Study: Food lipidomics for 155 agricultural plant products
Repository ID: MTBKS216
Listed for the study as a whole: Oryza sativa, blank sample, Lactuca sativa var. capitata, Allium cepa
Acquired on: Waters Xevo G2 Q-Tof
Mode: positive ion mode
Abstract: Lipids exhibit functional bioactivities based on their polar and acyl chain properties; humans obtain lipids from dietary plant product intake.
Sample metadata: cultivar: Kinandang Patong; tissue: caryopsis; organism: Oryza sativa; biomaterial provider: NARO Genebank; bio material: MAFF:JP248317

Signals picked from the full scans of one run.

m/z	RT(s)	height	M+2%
1027.8172	416	6.6e2	-
195.1242	417	6.8e2	-
936.7008	418	2.0e3	-
928.7827	418	1.6e3	-
942.7981	418	1.2e3	-
941.7520	418	8.3e2	-
197.1274	419	8.3e2	-
185.1161	419	8.4e2	-
193.1437	420	1.1e3	-
213.1506	420	6.0e2	-
862.7561	420	7.7e2	-
111.0808	420	7.6e2	-
151.0977	420	7.4e2	-
190.9575	421	1.5e3	-
129.1061	421	9.4e2	-
901.7526	421	7.5e2	-
399.3442	421	1.4e3	-
211.1327	421	1.2e3	-
1053.8328	421	9.6e2	-
1052.8268	421	8.2e2	-
862.7211	421	7.4e2	-
229.1487	421	6.6e2	-
869.7031	423	1.3e3	-
211.0988	423	8.7e2	-
237.1716	423	7.3e2	-
139.0490	423	5.9e2	-
129.1027	423	1.4e3	-
893.7915	423	9.2e2	-
896.7475	423	7.9e2	-
255.1596	423	7.0e2	-
892.7772	423	1.9e3	-
171.0958	423	1.1e3	-
241.1465	423	8.0e2	-
413.2693	423	7.4e2	-
697.6534	423	1.2e3	-
892.7215	423	7.6e2	-
229.1452	423	7.2e2	-
115.0750	423	6.3e2	-
907.7656	424	1.7e3	-
195.1277	424	1.0e3	-
101.0600	424	6.4e2	-
891.7015	424	1.2e3	-
911.7242	424	1.2e3	-
213.1127	424	7.7e2	-
227.2023	424	6.2e2	-
829.7387	425	1.1e3	-
293.1980	425	9.2e2	-
1034.8205	425	8.4e2	-
911.6863	425	8.1e2	-
157.0871	425	6.5e2	-
905.7910	426	1.2e3	-
892.6953	426	1.2e3	-
155.1075	426	7.2e2	-
427.3789	427	2.0e3	-
673.5958	427	1.1e3	-
244.1566	427	7.8e2	-
830.7286	427	7.0e2	-
927.7778	428	1.6e3	-
920.7087	428	6.5e2	-
683.6457	429	8.0e2	-
857.7473	429	7.9e2	-
901.7278	429	7.8e2	-
193.1505	429	7.5e2	-
961.8194	429	7.0e2	-
940.7866	430	1.5e3	-
926.7677	430	1.2e3	-
943.8144	430	9.1e2	-
933.6743	430	8.1e2	-
931.8412	430	7.4e2	-
239.1304	430	6.8e2	-
185.1175	430	6.6e2	-
656.6295	432	1.7e3	-
900.7532	432	7.0e2	-
269.1787	432	6.1e2	-
846.2989	433	1.2e3	-
904.7979	433	9.1e2	-
879.7547	433	7.6e2	-
934.7884	433	7.3e2	-
901.7738	433	6.2e2	-
837.6582	433	6.0e2	-
788.6821	434	1.9e3	-
944.8073	434	9.4e2	-
847.2885	434	9.4e2	-
139.0446	434	7.5e2	-
371.3162	435	9.1e2	-
195.1230	435	8.8e2	-
155.1036	435	8.4e2	-
957.8255	436	1.6e3	-
937.7356	436	1.5e3	-
727.6214	436	8.5e2	-
157.0852	436	7.4e2	-
893.7309	436	7.0e2	-
959.8387	436	6.9e2	-
957.8437	437	1.4e3	-
837.7421	437	8.5e2	-
201.1128	437	6.4e2	-
213.1169	437	6.7e2	-
171.1007	437	6.2e2	-
260.1494	438	9.9e2	-
908.8061	438	6.9e2	-
139.1098	438	6.8e2	-
895.7734	438	6.7e2	-
197.1179	438	6.2e2	-
171.1483	440	1.4e3	-
183.1022	440	1.4e3	-
1010.8102	440	6.2e2	-
854.6973	441	1.4e3	-
901.5217	441	1.3e3	-
934.8054	441	1.2e3	-
903.5207	441	1.1e3	-
269.2470	441	9.0e2	-
185.1170	441	6.5e2	-
933.8265	441	6.3e2	-
796.6258	441	6.0e2	-
942.8108	441	1.4e3	-
866.7665	441	1.2e3	-
934.8247	441	1.0e3	-
738.6625	441	8.3e2	-
945.8450	441	8.0e2	-
876.7869	441	7.2e2	-
940.7600	444	1.0e3	-
945.8037	444	6.9e2	-
229.1396	445	1.1e3	-
141.0892	445	8.1e2	-
959.8192	446	1.7e3	-
149.9345	446	1.3e3	-
923.7692	446	1.1e3	-
815.7078	446	9.6e2	-
898.7657	446	9.3e2	-
199.1007	446	7.5e2	-
902.7624	447	1.1e3	-
675.6025	447	6.1e2	-
444.4019	447	6.1e2	-
958.8085	448	1.3e3	-
903.7759	448	1.3e3	-
399.3447	448	1.1e3	-
944.7508	448	9.4e2	-
195.1201	448	7.3e2	-
241.1451	448	7.0e2	-
942.8196	449	1.7e3	-
205.0866	449	8.7e2	-
984.8279	449	6.7e2	-
255.1640	449	6.7e2	-
169.0872	450	1.6e3	-
942.7912	450	1.5e3	-
928.7986	450	1.4e3	-
698.6667	450	8.7e2	-
894.7992	451	1.6e3	-
288.1794	451	9.7e2	-
866.7786	451	8.4e2	-
914.6734	452	1.1e3	-
981.2864	453	1.6e3	-
190.9580	453	1.3e3	-
880.7675	453	9.7e2	-
211.1299	453	9.4e2	-
689.5858	453	6.6e2	-
980.2790	453	1.6e3	-
982.2768	453	1.3e3	-
729.6391	453	8.2e2	-
699.6606	453	6.3e2	-
1070.9999	454	9.5e2	-
1012.8437	454	9.0e2	-
867.7415	454	6.6e2	-
983.2634	454	6.4e2	-
293.1842	455	6.6e2	-
752.6769	455	9.7e2	-
211.1358	455	9.6e2	-
155.1055	455	6.8e2	-
283.1523	455	5.9e2	-
255.1589	456	7.5e2	-
195.1266	456	7.3e2	-
616.5724	456	6.9e2	-
959.8372	456	8.7e2	-
1072.0024	456	8.1e2	-
193.1445	457	9.7e2	-
213.1123	457	9.1e2	-
413.2667	457	8.1e2	-
239.1283	457	7.9e2	-
942.7873	457	6.5e2	-
371.3087	458	1.2e3	-
171.1498	458	1.2e3	-
924.7811	458	1.1e3	-
921.3074	458	7.4e2	-
229.1418	458	7.0e2	-
309.2278	458	6.1e2	-
869.7128	458	1.5e3	-
151.0974	458	9.4e2	-
225.1120	458	9.3e2	-
904.7906	458	9.1e2	-
912.6996	458	6.5e2	-
251.1838	459	1.8e3	-
933.7983	459	1.7e3	-
944.8372	459	1.3e3	-
821.6553	459	8.7e2	-
913.6900	459	8.4e2	-
885.6958	459	7.6e2	-
778.6860	459	6.5e2	-
921.3390	459	6.1e2	-
933.7841	460	1.7e3	-
205.0848	460	1.1e3	-
164.9554	460	9.8e2	-
183.1008	460	7.1e2	-
207.1619	460	6.8e2	-
986.8552	461	1.2e3	-
449.3295	461	8.3e2	-
925.7718	461	6.5e2	-
947.7838	462	1.6e3	-
691.5977	462	9.1e2	-
934.7719	462	8.7e2	-
449.3383	462	8.6e2	-
987.8334	462	7.8e2	-
1071.0171	462	7.0e2	-
229.1057	462	6.7e2	-
945.8132	463	1.7e3	-
183.1040	463	9.1e2	-
960.8199	463	8.8e2	-
879.7464	463	6.2e2	-
911.7094	464	2.1e3	-
171.1480	464	1.0e3	-
113.0610	464	8.5e2	-
1006.8615	464	8.5e2	-
930.8112	465	9.6e2	-
211.1309	465	9.3e2	-
371.3151	465	7.9e2	-
1070.9799	466	1.1e3	-
205.0899	466	7.7e2	-
847.6690	468	2.1e3	-
279.1631	468	1.7e3	-
884.7546	468	1.3e3	-
837.6528	468	1.3e3	-
169.0895	468	8.6e2	-
393.2913	468	6.7e2	-
836.6390	469	1.7e3	-
1071.0056	469	1.1e3	-
708.6163	469	1.1e3	-
856.7360	469	8.1e2	-
139.1188	469	7.3e2	-
185.1193	469	6.8e2	-
818.6222	470	7.0e2	-
123.0808	470	6.3e2	-
251.1860	471	1.4e3	-
171.1513	471	1.0e3	-
722.6411	471	6.9e2	-
237.1728	471	6.3e2	-
754.6881	472	9.2e2	-
1072.0089	472	8.8e2	-
205.0845	472	7.5e2	-
834.7405	472	7.5e2	-
164.9600	472	6.6e2	-
942.8172	473	1.9e3	-
873.6969	473	1.5e3	-
797.6573	473	1.3e3	-
167.1067	473	6.6e2	-
245.1427	474	6.6e2	-
951.7918	476	1.1e3	-
1024.8550	476	8.7e2	-
939.7379	480	1.8e3	-
781.7088	480	8.5e2	-
427.3774	481	1.1e3	-
988.8700	481	8.5e2	-
114.0927	481	7.7e2	-
780.7082	483	1.0e3	-
708.6391	483	8.8e2	-
882.7566	484	2.0e3	-
251.1828	484	1.5e3	-
932.8238	484	8.1e2	-
946.8503	486	1.0e3	-
806.7205	487	1.9e3	-
129.1036	487	1.1e3	-
102.0908	487	1.1e3	-
930.8029	488	1.4e3	-
169.0860	488	9.9e2	-
986.8282	489	2.0e3	-
986.8426	490	1.9e3	-
420.3318	490	7.2e2	-
988.6453	495	1.9e3	-
953.8124	495	1.6e3	-
970.8061	495	1.4e3	-
228.1993	498	1.4e3	-
227.1231	498	1.2e3	-
980.8194	498	8.3e2	-
103.1154	499	1.3e3	-
950.7761	499	7.8e2	-
783.7395	499	7.2e2	-
420.3134	501	1.0e3	-
890.7837	503	2.0e3	-
102.0898	503	1.2e3	-
193.1425	503	7.5e2	-
171.1339	503	6.7e2	-
946.8347	505	2.0e3	34
960.8244	509	1.0e3	-
986.8321	513	1.0e3	-
835.7444	516	1.6e3	-
1000.8717	516	7.3e2	-
420.3172	516	7.1e2	-
973.8246	517	7.8e2	-
427.3831	519	9.3e2	-
944.8125	519	8.4e2	-
228.1976	522	1.2e3	-
129.1016	522	8.7e2	-
151.0954	522	6.9e2	-
183.1031	522	6.2e2	-
972.8560	524	1.3e3	-
939.6524	524	9.9e2	-
932.8402	528	1.1e3	-
895.7182	530	1.6e3	-
964.6625	530	1.6e3	-
873.7918	530	1.5e3	-
992.8791	530	1.3e3	-
931.8308	530	1.0e3	-
947.8222	530	6.4e2	-
945.8043	532	1.6e3	-
958.8536	532	8.8e2	-
602.5195	534	1.1e3	-
974.8200	534	1.0e3	-
1044.6576	536	9.5e2	-
1000.8570	536	9.0e2	-
193.1432	538	1.0e3	-
985.8560	538	8.9e2	-
171.1528	540	7.3e2	-
129.1042	540	6.2e2	-
279.1642	542	1.3e3	-
171.1502	542	1.2e3	-
955.8631	542	9.7e2	-
129.0996	542	8.1e2	-
873.7679	542	6.6e2	-
898.7747	544	1.2e3	-
371.3146	544	1.1e3	-
982.8847	546	6.6e2	-
897.7238	548	1.8e3	-
877.3501	550	2.0e3	-
1006.9172	550	1.6e3	-
948.8376	550	1.6e3	-
987.8554	550	1.1e3	-
1008.9021	550	7.0e2	-
859.7509	550	6.0e2	-
933.8733	553	1.6e3	-
960.8643	553	1.0e3	-
604.5402	555	1.8e3	-
988.8720	555	1.1e3	-
188.9639	555	8.1e2	-
977.8474	555	6.0e2	-
994.6912	557	1.8e3	-
976.8572	557	1.7e3	-
902.1672	557	1.2e3	-
908.8285	557	1.2e3	-
986.8815	559	1.7e3	-
395.3678	559	1.6e3	-
694.6364	559	1.3e3	-
1034.9266	559	9.8e2	-
885.7699	559	8.5e2	-
959.8415	563	6.5e2	-
151.0993	565	8.2e2	-
183.0994	565	6.4e2	-
959.8013	566	6.7e2	-
875.7672	566	6.1e2	-
1046.9383	566	6.0e2	-
999.8847	568	1.6e3	-
169.0845	568	7.2e2	-
1058.9135	568	5.9e2	-
228.1971	570	1.8e3	-
427.3769	570	1.5e3	-
1048.0042	570	7.9e2	-
900.8004	571	1.5e3	-
211.1319	571	7.6e2	-
449.3347	571	7.3e2	-
1046.9899	571	7.2e2	-
1047.0170	572	9.8e2	-
875.7955	572	8.2e2	-
485.4340	572	6.9e2	-
114.0920	575	6.0e2	-
995.9053	576	1.8e3	-
895.8064	576	8.8e2	-
185.1167	576	6.2e2	-
103.1120	578	9.6e2	-
989.8753	578	7.5e2	-
1034.9356	582	1.9e3	-
905.1401	582	1.6e3	-
960.8756	584	1.7e3	-
992.8854	584	8.6e2	-
1073.0443	586	1.1e3	-
129.0968	586	8.0e2	-
1001.8932	589	1.8e3	25
1073.0088	589	1.6e3	-
229.1998	589	7.9e2	-
1014.9128	589	7.1e2	-
1061.9349	589	6.7e2	-
1060.9499	589	6.5e2	-
246.1702	589	6.1e2	-
1000.8867	590	1.6e3	-
188.9583	590	1.6e3	-
171.1522	592	9.3e2	-
1018.8895	592	8.9e2	-
151.1001	592	8.2e2	-
420.3231	594	1.3e3	-
279.1602	595	1.9e3	-
874.7858	595	9.1e2	-
195.1223	595	6.3e2	-
217.1080	595	6.3e2	-
193.1472	596	7.4e2	-
